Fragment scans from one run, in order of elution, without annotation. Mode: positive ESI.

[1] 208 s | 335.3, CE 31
318.2:48 326.6:100

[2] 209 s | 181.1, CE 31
133.1:55 134.1:100 135.1:32 136.2:4 162.0:4 163.1:3

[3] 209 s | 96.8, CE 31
54.9:22 57.5:4 67.2:9 69.1:100 79.2:44 97.2:3

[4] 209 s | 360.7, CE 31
301.3:22 312.1:75 313.3:100 314.2:63 316.3:28 317.1:44 329.1:15 342.3:73 343.3:32 361.1:19

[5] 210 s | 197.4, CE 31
124.1:100 151.2:3 152.1:4 164.2:7 165.2:10 166.2:7 168.2:10 179.1:14 180.1:25 181.1:19

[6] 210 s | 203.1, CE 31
156.2:10 159.0:100 160.5:3 174.2:2 175.2:2 184.1:14 185.1:23 186.1:3

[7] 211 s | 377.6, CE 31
135.2:37 243.2:21 268.5:32 332.3:26 333.2:58 334.2:79 345.2:21 349.1:29 359.2:44 360.2:100

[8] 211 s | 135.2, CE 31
73.1:3 89.1:100 107.1:9 117.1:5 135.2:15

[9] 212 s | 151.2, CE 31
93.1:7 107.1:69 109.1:15 122.3:13 123.1:100 124.2:13 131.1:6 132.1:10 133.1:13

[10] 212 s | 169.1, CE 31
107.1:2 123.1:5 137.1:7 141.2:9 150.1:75 151.1:100

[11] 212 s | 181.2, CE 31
132.4:5 133.1:57 134.1:100 135.1:25 149.0:9 162.0:3 163.1:3

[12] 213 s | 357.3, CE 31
340.1:100 340.8:3 348.6:83

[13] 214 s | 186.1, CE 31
110.1:54 123.1:20 139.2:16 140.1:14 151.1:14 157.1:14 167.1:83 168.2:42 169.0:100 170.1:12

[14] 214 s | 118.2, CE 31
72.1:100

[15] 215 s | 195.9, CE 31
135.2:3 149.1:2 151.0:4 154.2:3 163.3:13 164.0:100 167.1:3 177.1:10 178.1:10 179.1:2

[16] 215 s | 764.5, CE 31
304.8:23 452.4:19 608.4:100 609.4:24 644.9:22 677.9:14 685.0:46 708.7:66 718.1:44 750.3:19

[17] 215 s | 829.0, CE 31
647.5:6 707.9:24 712.4:10 753.2:37 779.4:7 781.5:55 798.6:8 803.3:100 810.7:5 812.6:32

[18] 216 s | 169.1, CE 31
107.1:3 123.1:6 137.0:9 141.1:11 150.1:81 151.1:100 152.1:2

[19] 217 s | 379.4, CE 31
362.2:65 370.7:100 371.3:2

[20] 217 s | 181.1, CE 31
132.3:4 133.2:58 134.1:100 135.1:21 149.0:24 161.0:3 162.1:5 163.1:7

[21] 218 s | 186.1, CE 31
110.1:83 123.2:19 126.1:16 139.1:18 151.1:15 157.2:22 167.1:100 168.3:54 169.1:84 170.0:16

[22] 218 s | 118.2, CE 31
72.1:100

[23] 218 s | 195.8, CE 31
151.1:3 154.2:3 163.2:11 163.9:100 167.2:2 177.1:6 178.1:6 179.2:2 181.7:2

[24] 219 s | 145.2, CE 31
85.1:100 86.1:6 98.2:5 99.2:13 100.1:3 101.1:6 103.2:5 116.1:2 126.1:4 127.1:87

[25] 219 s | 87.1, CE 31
69.1:100

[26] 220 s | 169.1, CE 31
123.2:6 137.0:11 141.2:12 150.1:80 151.1:100 152.1:2

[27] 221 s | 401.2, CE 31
251.5:4 295.4:4 384.2:100 392.7:91

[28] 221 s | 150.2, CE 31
107.1:78 108.3:4 121.0:20 122.2:29 123.1:100 130.1:16 131.1:77 132.2:97 133.1:38 150.2:15

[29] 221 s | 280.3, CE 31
207.2:6 219.2:5 234.2:100 235.2:16 236.2:6

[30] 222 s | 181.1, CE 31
132.3:5 133.2:62 134.1:100 135.1:19 149.0:26 161.1:2 162.1:5 163.1:8

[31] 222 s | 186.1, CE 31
110.1:89 139.1:19 141.2:44 142.1:37 143.1:15 157.1:21 167.1:100 168.3:49 169.1:85 170.0:16

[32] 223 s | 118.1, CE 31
72.1:100

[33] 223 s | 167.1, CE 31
107.2:9 120.2:52 121.2:23 123.1:12 134.9:100 138.1:13 139.2:16 148.1:6 149.1:62 150.1:64

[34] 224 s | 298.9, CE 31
150.1:100

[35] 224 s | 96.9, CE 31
55.2:25 57.1:27 68.2:22 69.2:100 79.3:42 97.2:28

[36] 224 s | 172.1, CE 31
88.1:20 89.2:35 125.1:10 130.0:100 135.2:16 139.2:13 140.2:14 153.2:80 154.1:30 155.0:32

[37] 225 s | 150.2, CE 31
121.1:3 122.2:14 123.1:6 130.1:18 131.1:100 132.1:96 133.1:10 148.2:4 150.2:22

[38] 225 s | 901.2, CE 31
726.6:43 783.2:23 791.9:20 792.6:21 860.0:45 862.9:19 863.7:100 867.1:24 882.9:16 886.0:19

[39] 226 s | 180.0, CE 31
119.2:4 121.1:5 132.2:3 133.1:11 134.1:7 151.2:2 152.1:2 161.1:23 163.0:100

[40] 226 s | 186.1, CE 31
110.1:67 123.2:10 139.1:15 140.2:13 154.1:10 157.1:22 167.1:100 168.2:29 169.0:58 170.0:15

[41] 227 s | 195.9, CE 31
133.1:3 149.2:3 150.2:2 151.1:3 154.1:3 163.9:100 167.1:5 177.0:7 178.0:7 179.2:5

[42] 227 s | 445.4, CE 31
229.6:3 251.6:8 273.5:6 295.5:6 392.8:3 414.7:4 428.3:100 436.7:47

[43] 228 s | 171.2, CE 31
72.2:12 89.1:100 152.2:3 153.2:2

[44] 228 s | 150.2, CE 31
104.2:3 107.1:11 121.1:18 122.2:20 123.1:79 130.1:12 131.1:79 132.1:100 133.2:24 150.2:16

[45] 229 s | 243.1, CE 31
172.1:100 173.2:12 198.1:69 199.1:10 200.1:93 201.1:9 216.1:16 225.3:4 226.0:24 243.1:14

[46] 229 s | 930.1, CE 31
374.2:67 473.1:100 560.2:100 561.3:19 789.7:18 811.9:28 864.4:99 868.6:27 869.2:41 911.8:41

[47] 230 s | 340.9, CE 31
127.1:4 156.1:4 171.2:100 298.1:2 310.1:9 311.2:4 322.3:3 323.2:2

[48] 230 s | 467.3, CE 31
221.0:3 229.6:6 251.5:8 273.5:10 295.4:5 317.4:6 414.7:6 436.9:5 450.3:100 458.7:33

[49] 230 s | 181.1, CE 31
133.1:60 134.2:100 135.1:21 149.0:23 152.1:2 161.0:3 162.1:6 163.1:8

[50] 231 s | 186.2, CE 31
110.1:82 123.2:14 139.1:16 140.1:18 141.0:15 157.1:22 167.1:100 168.2:40 169.1:72 170.0:11

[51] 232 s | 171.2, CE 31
72.1:12 89.1:100 125.1:6 135.0:2 152.1:8 153.1:9

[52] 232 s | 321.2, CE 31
244.1:11 261.1:5 262.1:22 263.1:3 275.1:13 276.2:2 279.1:24 280.1:3 303.1:100 304.0:26

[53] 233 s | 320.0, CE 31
244.1:16 261.1:9 262.1:24 275.1:16 277.0:15 279.1:28 301.1:12 302.4:16 303.1:100 304.1:10

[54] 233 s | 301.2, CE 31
133.1:43 134.2:100 271.2:8

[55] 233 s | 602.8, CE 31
300.2:30 301.1:74 302.2:100 303.2:28 304.0:17 330.2:20 435.3:16 573.5:17 583.5:19 584.4:19

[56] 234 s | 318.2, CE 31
244.2:32 261.3:46 271.2:85 273.1:49 277.1:47 286.2:52 287.3:100 299.2:96 300.2:43 301.3:46

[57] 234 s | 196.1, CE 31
150.0:100 163.3:3 164.0:14

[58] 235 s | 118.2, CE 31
72.1:100

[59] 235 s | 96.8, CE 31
55.1:43 67.1:18 68.2:3 69.2:100 79.2:87 97.1:3

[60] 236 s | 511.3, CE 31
221.1:8 229.6:10 251.5:17 265.0:5 273.5:14 295.5:10 317.5:6 458.7:10 480.7:10 494.2:100

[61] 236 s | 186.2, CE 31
110.2:81 123.2:17 139.1:14 140.2:28 151.2:14 153.1:12 157.0:20 167.1:92 168.2:43 169.0:100

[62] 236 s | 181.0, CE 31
132.3:4 133.2:65 134.1:100 135.1:19 149.0:26 152.1:2 161.0:2 162.0:4 163.1:11

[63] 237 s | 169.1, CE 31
107.2:2 109.1:2 123.2:6 136.9:16 141.2:13 150.1:82 151.1:100 152.2:2

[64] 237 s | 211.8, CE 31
149.1:66 166.1:27 167.1:20 169.2:16 175.2:19 179.1:31 183.1:30 193.1:100 194.1:76 195.1:16

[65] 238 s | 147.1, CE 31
85.2:16 86.1:38 100.0:28 101.0:26 115.0:11 118.1:15 119.1:9 128.0:62 129.1:100 130.0:9

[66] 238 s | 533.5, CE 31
221.1:11 229.8:12 251.6:20 273.6:22 295.5:16 317.5:10 480.8:19 502.9:18 515.8:12 516.4:100

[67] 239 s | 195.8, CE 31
134.2:5 135.1:5 149.2:5 150.1:22 151.1:6 163.1:48 164.0:100 177.1:17 178.1:13 179.1:4

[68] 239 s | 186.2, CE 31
83.1:61 110.1:81 111.1:22 123.1:24 129.1:34 153.3:18 157.0:23 167.1:94 168.2:59 169.1:100

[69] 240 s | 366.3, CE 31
264.2:8 292.2:5 293.3:7 305.2:5 320.3:100 321.3:21 322.3:7

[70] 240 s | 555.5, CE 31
221.1:11 229.7:16 251.6:19 265.0:7 273.7:18 295.6:15 317.4:9 502.8:19 524.8:16 538.3:100

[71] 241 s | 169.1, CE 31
107.1:3 109.1:3 123.1:8 137.0:20 141.1:16 150.1:97 151.1:100 152.1:2

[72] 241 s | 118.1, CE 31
72.2:100

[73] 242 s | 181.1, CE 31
132.3:4 133.1:64 134.1:100 135.1:22 149.1:40 152.1:2 160.9:2 162.1:6 163.1:14 164.0:2

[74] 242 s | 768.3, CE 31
521.4:53 555.4:12 574.9:35 578.0:38 579.1:13 622.5:14 631.4:100 707.2:28 724.4:22 756.5:20

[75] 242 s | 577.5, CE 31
177.1:8 221.0:14 229.5:11 251.6:17 273.5:18 295.5:13 317.6:8 524.8:18 546.9:19 560.3:100

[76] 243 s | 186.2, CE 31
88.1:30 110.1:68 123.2:24 139.1:15 151.2:12 157.1:15 167.0:93 168.3:65 169.1:100 170.0:14

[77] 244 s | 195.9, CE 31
134.2:5 135.2:5 137.1:3 150.1:4 151.1:4 154.1:4 163.2:30 164.0:100 177.0:11 178.1:10

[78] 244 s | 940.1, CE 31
316.1:5 720.4:17 848.4:17 890.1:4 894.8:4 916.4:13 918.4:100 922.8:3 924.7:3 925.5:3

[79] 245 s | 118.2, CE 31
72.1:100 91.1:4

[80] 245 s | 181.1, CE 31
132.3:4 133.2:64 134.1:100 135.2:23 149.1:36 152.1:2 162.0:5 163.1:9

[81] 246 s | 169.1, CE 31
107.1:3 109.1:3 123.1:8 137.0:26 141.1:18 150.1:91 151.1:100 152.1:2

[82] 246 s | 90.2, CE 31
57.1:3 58.2:4 60.5:4 61.5:16 62.1:35 72.1:100 73.2:11

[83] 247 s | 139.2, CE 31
69.1:100 70.1:3 83.1:12 93.1:3 95.2:7 97.1:5 107.1:4 121.1:39 122.2:2 139.2:5

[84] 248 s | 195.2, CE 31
133.3:5 134.2:100 135.1:19

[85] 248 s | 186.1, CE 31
110.1:69 123.2:16 139.1:16 140.1:13 151.2:10 153.0:15 157.1:23 167.1:100 168.1:39 169.0:91

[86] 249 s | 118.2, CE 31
72.1:100

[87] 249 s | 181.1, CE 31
132.3:4 133.2:67 134.2:100 135.1:23 149.0:33 161.0:2 162.1:5 163.0:8

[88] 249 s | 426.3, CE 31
306.3:3 324.3:10 352.3:2 365.3:4 380.3:100 381.3:24 382.3:15 383.3:3

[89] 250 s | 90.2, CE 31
59.2:4 61.0:15 62.1:44 72.0:100 73.0:7

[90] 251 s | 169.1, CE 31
107.2:3 109.1:3 123.1:9 136.3:2 137.1:28 141.2:20 150.1:98 151.1:100 152.2:3

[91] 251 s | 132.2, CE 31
86.1:100

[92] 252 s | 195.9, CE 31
134.2:15 135.1:10 137.2:2 151.1:3 154.0:4 163.9:100 167.2:2 177.1:6 178.1:9 179.1:2

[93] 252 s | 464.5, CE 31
453.0:100 453.9:3

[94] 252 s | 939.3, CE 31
636.9:51 799.7:42 855.9:60 872.0:48 888.6:40 894.9:42 913.8:59 920.1:100 921.2:54 923.6:60

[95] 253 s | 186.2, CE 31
110.0:86 123.2:16 153.1:51 154.0:15 155.1:33 157.1:23 167.0:100 168.3:62 169.0:93 170.1:15

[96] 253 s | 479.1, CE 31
335.3:2 467.7:100

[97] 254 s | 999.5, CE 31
558.0:6 876.0:14 917.9:15 923.8:5 932.5:57 934.5:8 935.7:5 949.6:22 955.5:100 957.2:4

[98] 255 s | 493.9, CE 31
251.5:2 273.6:3 295.4:2 305.9:2 320.5:2 335.2:3 349.8:2 458.6:2 482.3:100

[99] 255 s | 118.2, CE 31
72.1:100

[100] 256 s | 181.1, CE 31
132.1:3 133.2:63 134.1:100 135.1:21 149.0:44 152.2:3 160.9:2 162.1:5 163.1:10 164.1:2

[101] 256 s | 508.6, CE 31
229.7:2 251.7:4 273.5:2 291.2:2 295.6:2 305.8:2 320.5:4 350.0:2 473.4:2 497.0:100

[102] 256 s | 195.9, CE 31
134.1:7 135.1:5 137.1:4 149.2:3 151.1:6 154.2:5 163.3:20 164.0:100 177.1:11 178.0:11

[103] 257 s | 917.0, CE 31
745.4:3 770.7:3 775.2:5 844.3:3 856.4:10 864.9:3 876.7:12 881.2:56 883.9:33 887.5:100

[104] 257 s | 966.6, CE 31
557.9:5 806.5:3 826.5:7 883.1:38 885.0:10 916.3:11 916.9:8 922.6:100 934.5:7 935.7:4

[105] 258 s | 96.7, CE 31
55.2:52 67.2:10 69.1:87 79.2:100

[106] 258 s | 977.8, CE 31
858.7:50 885.3:69 887.6:85 931.7:98 932.5:100 949.6:86 951.7:51 958.3:94 959.6:60 961.5:51

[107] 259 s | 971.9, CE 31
874.1:51 878.7:64 898.6:84 905.7:61 925.8:74 933.9:60 943.3:43 952.6:100 957.5:72 960.9:72

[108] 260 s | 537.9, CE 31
221.1:4 229.6:6 251.5:5 273.5:4 305.8:5 320.5:6 335.1:7 349.7:6 517.4:6 526.4:100

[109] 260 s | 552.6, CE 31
221.1:5 229.6:6 251.6:8 273.7:6 306.0:6 320.5:7 335.1:5 517.3:5 532.1:6 541.1:100

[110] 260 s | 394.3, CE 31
173.1:20 208.1:20 257.3:17 274.2:21 292.2:22 302.2:16 320.2:9 331.1:15 348.3:100 349.2:19

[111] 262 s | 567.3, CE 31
251.5:8 273.4:9 291.1:8 305.8:7 320.4:10 335.1:9 349.8:11 532.1:10 546.9:10 555.7:100

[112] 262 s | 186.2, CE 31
110.1:58 123.2:21 139.1:16 140.1:11 151.2:11 153.1:15 157.1:14 167.1:73 168.2:51 169.0:100

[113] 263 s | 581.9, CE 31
221.1:8 243.2:8 251.7:8 273.6:9 295.6:9 305.9:8 335.3:12 546.7:10 561.5:12 570.4:100

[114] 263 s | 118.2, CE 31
72.1:100

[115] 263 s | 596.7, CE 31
221.0:12 251.7:12 273.6:12 295.5:10 305.9:10 320.5:14 335.2:13 561.5:14 576.0:10 585.1:100

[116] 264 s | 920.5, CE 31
776.2:57 801.0:100 853.3:33 875.3:44 875.9:32 883.9:47 901.1:52 907.3:31 908.1:75 910.2:37

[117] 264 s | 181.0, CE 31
132.2:4 133.2:63 134.1:100 135.1:23 149.0:18 152.1:3 153.1:2 162.0:5 163.0:10

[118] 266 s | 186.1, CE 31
110.1:78 139.2:20 149.1:12 153.1:18 154.0:14 157.0:23 158.1:19 167.1:100 168.2:52 169.0:60

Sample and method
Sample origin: Rattus norvegicus
Acquired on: Thermo Q Exactive Orbitrap
This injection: material: brain tissue; method: positive mode, reversed phase C18-PFP; chromatography: Reversed phase; ACE Excel 2 C18-PFP (100 x 2.1mm, 2um)
Dataset: Cocaine administration and withdrawal
Repository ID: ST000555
